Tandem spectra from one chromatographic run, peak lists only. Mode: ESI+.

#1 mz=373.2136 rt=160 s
Dominant | 89.0593
Major | 133.0866 / 144.0777 / 177.1125
Minor | 166.0861 / 253.0910
Trace | 80.0544 / 102.0704 / 107.0721 / 122.0628 / 124.0779 / 134.0885 / 210.0907 / 267.1047

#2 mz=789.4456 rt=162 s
Dominant | 789.4437
Trace | 89.0435 / 136.0802 / 189.0943 / 209.0546 / 293.1782 / 300.1681 / 315.1562 / 381.2554 / 434.1692 / 542.2846 / 588.6952 / 600.8140 / 768.4751

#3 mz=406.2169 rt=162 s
Dominant | 89.0598 / 406.2164
Major | 133.0855
Minor | 80.0539 / 102.0677 / 124.0804 / 155.0976 / 177.1120
Trace | 90.0642 / 111.0691 / 122.0699 / 212.0551 / 231.1199 / 403.7119

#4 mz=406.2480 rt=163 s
Dominant | 89.0607
Major | 80.0534 / 133.0858
Minor | 90.0604 / 102.0659 / 111.0759 / 124.0830 / 129.0513 / 131.0820 / 144.0741 / 164.1032 / 177.1172 / 403.7027
Trace | 133.1624

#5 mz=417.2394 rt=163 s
Dominant | 89.0602
Major | 80.0529 / 133.0841
Minor | 102.0660 / 122.0615 / 124.0804 / 144.0751 / 177.1104 / 178.1137 / 192.0815 / 221.1413 / 233.0716 / 283.1754 / 415.2411

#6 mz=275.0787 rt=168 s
Dominant | 275.0826
Minor | 193.1554 / 199.1664 / 248.1652 / 273.1195
Trace | 86.0930 / 144.0833 / 195.1601 / 216.0412 / 227.0855

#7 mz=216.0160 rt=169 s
Dominant | 216.0157
Major | 166.0196
Minor | 165.0130
Trace | 94.0474 / 137.0163 / 150.9673 / 167.0244 / 168.0203 / 180.0938 / 184.0943 / 187.0168 / 191.0691 / 203.0146 / 204.0534

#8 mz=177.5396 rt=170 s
Dominant | 121.0515 / 166.0187
Major | 93.0568 / 137.0178 / 138.0545 / 139.0619 / 165.0128
Minor | 108.0465 / 109.0539 / 120.0439 / 124.0374 / 136.0351
Trace | 133.0409 / 167.0222

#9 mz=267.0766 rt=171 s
Dominant | 249.0668
Major | 167.0703 / 250.0661 / 267.0799
Minor | 107.0497 / 130.0283 / 196.0780
Trace | 95.0870 / 175.0406 / 177.0308 / 177.0424 / 192.0558 / 198.0890 / 221.0797

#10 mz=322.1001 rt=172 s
Dominant | 322.0995
Major | 307.0774
Minor | 228.0783 / 250.0809 / 256.0730 / 290.0725
Trace | 185.0540 / 212.0798 / 225.0766 / 236.0610 / 237.0518 / 251.0841 / 262.0806 / 308.0824

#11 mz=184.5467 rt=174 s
Dominant | 138.0530
Major | 166.0189
Minor | 110.0591 / 122.0719 / 136.0376 / 152.0695 / 154.0593 / 168.0986
Trace | 116.9441 / 137.0135 / 141.0079 / 160.0407 / 167.0192 / 182.9769

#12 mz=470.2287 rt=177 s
Dominant | 345.1436
Minor | 346.1429
Trace | 99.0805 / 180.1075 / 210.1170 / 211.0851 / 213.0998 / 213.1352 / 239.1178 / 267.1110 / 287.1384 / 345.0868 / 433.3407 / 470.2287

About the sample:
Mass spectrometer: maXis
Study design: Fecal samples from a twin cohort were analysed by untargeted LC-MS to find non-invasive biomarkers of disease severity in non-alcoholic fatty liver disease. Healthy participants are compared with people with liver cirrhosis.
Run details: run type: blank; method: reverse phase C18, ESI positive, maXis II
Project: twin study
